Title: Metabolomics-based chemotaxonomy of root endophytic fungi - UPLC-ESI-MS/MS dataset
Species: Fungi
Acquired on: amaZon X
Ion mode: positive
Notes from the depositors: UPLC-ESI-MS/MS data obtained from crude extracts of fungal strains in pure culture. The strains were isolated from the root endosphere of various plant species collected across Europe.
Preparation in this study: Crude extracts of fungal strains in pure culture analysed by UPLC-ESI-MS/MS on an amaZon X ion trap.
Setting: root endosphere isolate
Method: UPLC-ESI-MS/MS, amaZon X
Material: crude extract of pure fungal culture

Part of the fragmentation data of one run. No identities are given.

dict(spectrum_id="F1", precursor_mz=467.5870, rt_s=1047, peak_list=[(133.0534,1717),(149.1220,1781),(159.1698,1166),(177.0549,1114),(190.0218,1235),(229.1894,1656),(239.1766,5566),(240.0955,986),(242.8534,1317),(259.0629,2771),(263.0221,1665),(269.2905,1837),(283.1179,3891),(299.0629,1499),(311.0892,2583),(341.2905,1073),(343.1183,969),(349.2717,1165),(355.0911,2639),(368.4120,1293),(373.0531,1216),(393.1511,1011),(396.0735,1050),(399.0829,1570),(409.2829,1451),(410.2953,1238),(421.2814,9999),(422.2280,1428),(423.2235,1693),(425.2200,997),(449.1054,3322),(450.3044,1950),(451.1066,1413),(451.3704,5087),(452.4138,1372),(465.1323,1377)])

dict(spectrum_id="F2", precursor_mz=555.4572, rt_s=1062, peak_list=[(203.0530,2607),(258.9809,1833),(297.3656,2610),(301.1138,4509),(314.0648,2287),(315.0844,1474),(327.1408,5307),(342.1718,1505),(347.2373,2561),(349.1908,1621),(354.1080,2178),(371.1852,3618),(380.0531,2197),(423.2989,3503),(428.6780,1697),(467.1733,2115),(483.3617,1410),(493.2055,2983),(509.4132,3095),(511.2002,6147),(512.2516,2374),(529.0686,1661),(530.7405,1782),(531.6899,2325),(535.6174,1731),(535.9568,1540),(536.4662,9999),(537.3818,4453),(538.3323,2495),(538.5287,2001),(539.1191,1465),(539.3903,2656),(540.4285,1769),(544.5387,1651),(550.5464,2141),(553.1801,1764)])

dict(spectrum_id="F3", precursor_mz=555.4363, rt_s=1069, peak_list=[(182.0220,1382),(213.0403,1875),(235.1375,2398),(284.2224,1382),(310.1739,1389),(311.2407,2768),(334.1160,1400),(347.1031,1450),(371.1339,2556),(386.8940,2459),(387.0621,1872),(393.2041,1411),(401.0532,1402),(407.2165,1943),(427.2407,1716),(442.3031,1838),(451.4283,1330),(467.2786,3169),(493.1454,2496),(497.4909,1584),(499.3344,1745),(503.6814,4489),(511.1598,9999),(512.1611,3523),(521.5219,2038),(523.3982,1678),(525.5220,2025),(534.7920,1485),(535.2787,1915),(536.4047,7763),(536.7792,2832),(537.5034,3723),(538.4001,2851),(539.4727,1916),(540.2479,1759),(544.0590,2263)])

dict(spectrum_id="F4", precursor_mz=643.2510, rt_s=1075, peak_list=[(284.1183,1685),(285.2959,1640),(304.2092,1817),(309.2729,2194),(375.1708,1521),(451.1487,1796),(464.3030,1778),(474.1430,1631),(494.3625,1529),(502.7665,1507),(511.1801,1622),(515.1960,1925),(537.1973,2349),(544.6781,1595),(546.4591,1668),(549.4791,2440),(555.2274,1768),(570.1167,2172),(581.2560,4284),(583.3198,1679),(592.2415,2036),(599.1715,9999),(600.2178,1657),(601.2729,1903),(602.5471,1836),(608.3663,3058),(622.5684,2301),(623.5616,3073),(624.4449,2415),(625.7542,1569),(627.9536,1951),(632.4658,2296),(632.9599,1994),(633.8661,1597),(641.2536,2434),(641.4360,1527)])

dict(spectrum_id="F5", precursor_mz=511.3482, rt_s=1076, peak_list=[(218.9286,2898),(271.8036,3337),(278.8319,3276),(283.1689,6655),(284.2756,6464),(301.1160,3347),(327.1657,9916),(339.2099,7958),(369.1166,3545),(377.1480,2973),(400.2646,3586),(405.1647,3398),(406.3036,3733),(413.1080,6010),(429.0545,5956),(449.1442,3686),(467.2023,5571),(468.1238,3410),(469.2136,6093),(471.2409,3486),(473.2499,4108),(483.1516,4365),(488.1837,3942),(489.1952,4729),(489.7458,5068),(491.5657,3574),(492.1620,4277),(493.3765,3811),(493.8048,4545),(495.3076,5707),(499.2428,3747),(502.4302,3918),(503.3472,7074),(504.3336,9999),(509.2940,3610),(509.6576,2861)])

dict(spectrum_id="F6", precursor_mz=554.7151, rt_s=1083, peak_list=[(235.0846,2534),(273.1631,2866),(282.2756,3969),(299.2050,3493),(328.2097,1975),(338.2094,3305),(341.9905,3071),(415.6781,4963),(491.8363,1966),(496.4703,9999),(511.2184,5703),(512.2808,1904),(514.0530,2494),(516.4594,2553),(519.2408,1888),(523.5854,1932),(525.7697,4108),(528.4195,5317),(530.4854,2903),(530.6940,2617),(532.1876,2644),(533.3403,2189),(533.8344,2295),(534.5524,2182),(535.1782,1849),(535.4771,2551),(536.3386,2074),(536.5237,6323),(537.2742,2734),(537.5084,2470),(538.6147,2329),(540.0758,4685),(541.3910,4260),(544.8032,3274),(545.5850,3442),(549.5222,5605)])

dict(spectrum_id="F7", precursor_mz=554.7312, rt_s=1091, peak_list=[(163.1124,4726),(235.2718,1608),(260.1157,2170),(269.0532,1488),(287.0532,1697),(298.3005,2086),(326.9906,1573),(361.2259,1870),(397.1786,1659),(400.2095,1755),(409.3343,3408),(467.1498,3547),(475.2730,4179),(489.0225,3398),(493.1809,4682),(505.4600,2472),(511.1485,9999),(511.5146,1448),(513.0425,1529),(514.0779,2031),(515.1577,3545),(530.5220,1963),(531.4805,1908),(532.0936,2450),(536.3022,1566),(536.5291,1800),(536.7120,2593),(537.4719,2866),(537.7789,2261),(538.6435,1640),(539.4281,5302),(544.8058,1985),(545.1193,2563),(547.9615,1507),(551.1467,1835),(552.2350,1534)])

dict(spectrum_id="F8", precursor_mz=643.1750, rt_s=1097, peak_list=[(303.0047,1292),(405.1405,1200),(449.2414,874),(451.2407,1226),(467.2541,1011),(468.0479,1144),(493.1863,1407),(511.2345,1912),(523.5981,1271),(535.3342,955),(537.1740,2401),(555.2208,1285),(560.3655,1077),(562.2966,1213),(580.9682,1402),(581.2200,2679),(582.1177,835),(586.4132,1214),(599.2557,9999),(600.2984,5246),(610.8032,1053),(617.3144,1262),(620.1653,908),(620.9879,1355),(623.1083,1046),(624.2796,1126),(624.6980,838),(625.0521,926),(625.8418,994),(626.1305,1026),(631.2193,877),(631.9166,1276),(632.5970,2198),(632.9188,1259),(637.9673,1266),(641.2022,1625)])

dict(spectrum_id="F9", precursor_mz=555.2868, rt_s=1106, peak_list=[(222.0108,2746),(235.0605,1507),(361.8758,2307),(371.1951,1827),(418.2177,2258),(429.1472,1555),(449.2687,3008),(456.2561,1564),(491.4554,1654),(492.3192,1803),(493.2212,1594),(494.6721,1824),(495.2582,2007),(500.2708,2065),(505.8406,1794),(509.3230,2472),(509.6232,2199),(509.9545,1576),(511.2670,9999),(512.3564,3401),(515.7393,1789),(523.3296,2578),(525.1665,2070),(532.8373,5624),(533.1680,1809),(535.5978,1682),(536.2086,3132),(537.2754,2032),(538.3340,1588),(538.6271,2822),(539.5939,3303),(539.8712,5214),(542.9281,1468),(545.4183,7397),(545.8158,3227),(553.7094,1820)])

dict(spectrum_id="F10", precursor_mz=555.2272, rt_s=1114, peak_list=[(299.3440,3750),(355.9906,2624),(361.8369,6191),(362.8923,3740),(371.2173,2839),(375.0077,2759),(455.2326,5761),(456.1885,2790),(467.1424,2885),(473.4818,2929),(477.4977,3664),(493.0696,8066),(494.9362,4121),(499.6017,3029),(509.3415,3484),(510.6163,3205),(511.2757,7641),(512.0876,6928),(514.1012,4787),(514.6780,9999),(523.1995,2707),(523.5899,2842),(526.7167,4580),(527.1849,4721),(530.9921,2820),(532.5485,3415),(535.1841,4440),(536.2390,7240),(537.2050,7123),(537.4574,3332),(538.9458,6191),(540.0376,8422),(542.2407,4087),(544.1749,3552),(545.3031,2746),(552.6855,5327)])

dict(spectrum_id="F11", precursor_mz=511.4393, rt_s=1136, peak_list=[(277.0534,2336),(362.8139,2157),(366.1819,2012),(409.9906,1821),(450.0726,2761),(450.2964,3069),(463.8971,3220),(467.1340,9999),(468.0533,2195),(468.2745,1715),(480.5403,2514),(482.5854,2278),(483.7048,1738),(486.4733,2376),(486.6790,2225),(486.8768,2505),(487.1009,5288),(487.9643,2156),(490.6751,4973),(491.9388,3513),(492.2390,2431),(492.7439,1714),(493.2386,3625),(493.7277,4895),(494.1709,2856),(495.0677,2350),(495.7428,2019),(497.5090,2026),(499.4598,2614),(501.3041,3159),(502.7677,7890),(504.2396,3520),(505.5865,1844),(509.8959,4233)])

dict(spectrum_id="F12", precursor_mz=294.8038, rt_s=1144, peak_list=[(153.0842,1483),(155.1156,4943),(165.1376,5000),(218.9595,7651),(225.9059,2256),(231.2093,2104),(233.9913,3237),(234.8657,1980),(239.1516,1492),(241.1468,1363),(269.8026,4707),(270.7009,5732),(271.0072,1373),(271.7075,9999),(271.9778,3816),(275.1827,2876),(275.3401,1568),(275.8407,2710),(277.1841,7616),(280.2407,8935),(281.7724,7299),(287.9266,1778),(289.8386,3442),(291.8345,1987)])

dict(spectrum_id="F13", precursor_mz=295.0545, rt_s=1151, peak_list=[(106.0843,6010),(106.9908,1567),(121.1471,1826),(135.0531,1171),(136.9600,7055),(139.0844,2409),(193.0219,3029),(210.2462,6088),(221.0844,2179),(235.9882,2673),(247.8342,4323),(248.7406,2541),(251.8033,2401),(257.0137,1720),(259.0532,2688),(263.2416,1614),(265.1469,4467),(265.9900,1263),(269.7091,2583),(270.7249,9999),(271.7120,3972),(271.9933,3225),(275.0855,8778),(275.8411,7157),(276.8752,2702),(277.2075,6025),(277.9468,3571)])

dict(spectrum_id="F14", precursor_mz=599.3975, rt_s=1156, peak_list=[(317.1157,1492),(359.8345,4782),(415.1549,3423),(467.1391,775),(481.5525,1492),(511.1465,1077),(525.3920,316),(527.4282,5857),(532.9644,1082),(537.1509,1072),(537.4326,1192),(541.8032,3195),(542.5222,4204),(551.6159,2050),(553.7369,417),(555.2261,5730),(556.1782,3347),(557.1472,790),(558.4335,1787),(559.9911,9999),(571.3087,5028),(573.0216,1652),(575.2432,1983),(575.7404,2744),(582.4312,2690),(585.9288,987),(586.3931,436),(596.2405,2553),(596.9285,2574)])

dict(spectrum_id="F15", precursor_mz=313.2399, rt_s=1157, peak_list=[(103.1308,3559),(111.1498,8715),(114.0844,3755),(123.1155,3652),(125.1091,3103),(133.0038,1675),(160.8340,2519),(161.9906,3049),(173.2092,7529),(215.0839,2214),(219.1600,4628),(220.2087,1800),(237.0941,3684),(239.2413,4545),(240.2088,1889),(244.2093,6782),(252.8344,3078),(255.2974,8793),(257.2590,9999),(261.3039,8852),(279.1161,7470),(283.9871,3432),(284.1804,2751),(284.7714,2546),(286.2715,1867),(286.8652,1745),(287.8657,2502),(289.8029,2123),(291.7096,5952),(293.0805,2333),(295.7717,5683),(300.0219,2873),(310.8028,1638),(311.7117,4763)])

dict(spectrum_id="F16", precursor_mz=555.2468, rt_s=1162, peak_list=[(222.9595,2524),(226.0771,2600),(235.0511,3942),(323.2716,2108),(341.1467,2898),(361.7741,6659),(373.2094,3767),(393.2718,5615),(419.7846,2489),(449.2093,2641),(450.8968,3408),(451.8344,5473),(456.3033,3108),(456.8969,3012),(467.1467,3584),(472.2095,2946),(492.2216,4475),(493.0218,5073),(507.8045,2639),(509.3657,3047),(510.0532,4394),(511.1704,8944),(515.3038,9999),(524.9566,3232),(525.8066,3964),(527.6332,4189),(528.2979,3493),(532.8966,2085),(535.9193,3022),(537.4411,2905),(538.2981,5781),(539.1470,3513),(546.8797,5986),(547.0298,2160),(550.8861,7026),(551.3348,2397)])

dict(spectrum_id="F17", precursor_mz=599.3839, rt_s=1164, peak_list=[(185.2399,1298),(267.1154,2206),(285.0851,1256),(361.0844,1358),(405.1467,1370),(420.1673,4580),(423.2716,1337),(467.1996,4542),(468.3683,3253),(477.9597,2959),(490.8367,3192),(493.1470,1693),(498.3656,5817),(511.1797,3016),(512.2717,2697),(525.5309,3844),(533.5531,1601),(534.5849,3781),(539.5107,1380),(541.7715,1509),(544.1466,1655),(548.8966,1268),(551.3974,1761),(552.5843,3055),(554.0853,5322),(555.1996,9999),(556.2104,1800),(559.3383,2109),(559.6528,1330),(572.7095,1610),(573.1171,2321),(575.1347,1279),(579.0861,1993),(580.9282,2504),(581.1927,1547),(582.4281,1343)])
